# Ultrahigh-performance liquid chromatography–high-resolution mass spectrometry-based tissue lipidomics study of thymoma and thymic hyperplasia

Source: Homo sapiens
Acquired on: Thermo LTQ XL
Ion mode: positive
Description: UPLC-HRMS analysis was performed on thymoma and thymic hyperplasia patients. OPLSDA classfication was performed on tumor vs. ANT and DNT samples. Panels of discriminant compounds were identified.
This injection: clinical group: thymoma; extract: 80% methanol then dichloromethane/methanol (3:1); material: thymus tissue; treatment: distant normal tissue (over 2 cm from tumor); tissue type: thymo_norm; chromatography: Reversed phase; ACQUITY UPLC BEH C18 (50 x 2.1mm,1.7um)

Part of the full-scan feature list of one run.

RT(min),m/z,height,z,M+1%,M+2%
9.79,784.581,1.0e4,1,44,-
9.79,787.580,3.7e3,-,-,-
9.79,627.498,3.1e3,1,50,-
9.81,596.522,3.6e3,-,-,-
9.81,882.603,3.4e3,1,58,-
9.83,102.125,4.2e3,-,-,-
9.85,330.336,2.6e4,-,-,-
9.85,796.617,1.4e4,-,-,-
9.85,172.133,6.7e3,-,-,-
9.87,112.075,4.9e3,-,-,-
9.88,776.613,1.0e4,1,43,-
9.88,246.242,3.1e3,-,-,-
9.92,115.122,5.3e4,-,-,-
9.92,100.075,4.8e3,-,-,-
9.94,113.107,7.1e4,-,-,-
9.94,822.633,3.8e3,1,68,-
9.94,642.628,3.3e3,-,-,-
9.96,145.169,7.2e4,1,3,-
9.96,640.622,4.7e4,-,-,-
9.96,622.537,3.3e3,-,-,-
9.96,118.122,3.2e3,-,-,-
9.98,196.839,5.6e3,-,-,-
10.00,111.091,4.7e4,-,-,-
10.00,650.568,6.2e3,1,45,-
10.02,641.624,1.5e4,-,-,-
10.02,267.982,1.4e4,-,-,-
10.02,770.567,8.6e3,-,-,-
10.03,113.107,7.3e4,-,-,-
10.03,132.101,6.8e4,-,-,-
10.03,522.595,1.7e4,1,31,-
10.03,718.571,5.0e3,1,42,-
10.05,115.122,5.3e4,-,-,-
10.07,836.613,4.4e4,1,44,-
10.07,771.570,3.9e3,-,-,-
10.11,552.533,5.3e3,1,46,-
10.13,113.107,6.8e4,-,-,-
10.13,812.641,9.1e3,-,-,-
10.13,812.652,6.6e3,-,-,-
10.13,812.583,6.1e3,-,-,-
10.13,146.172,3.5e3,-,-,-
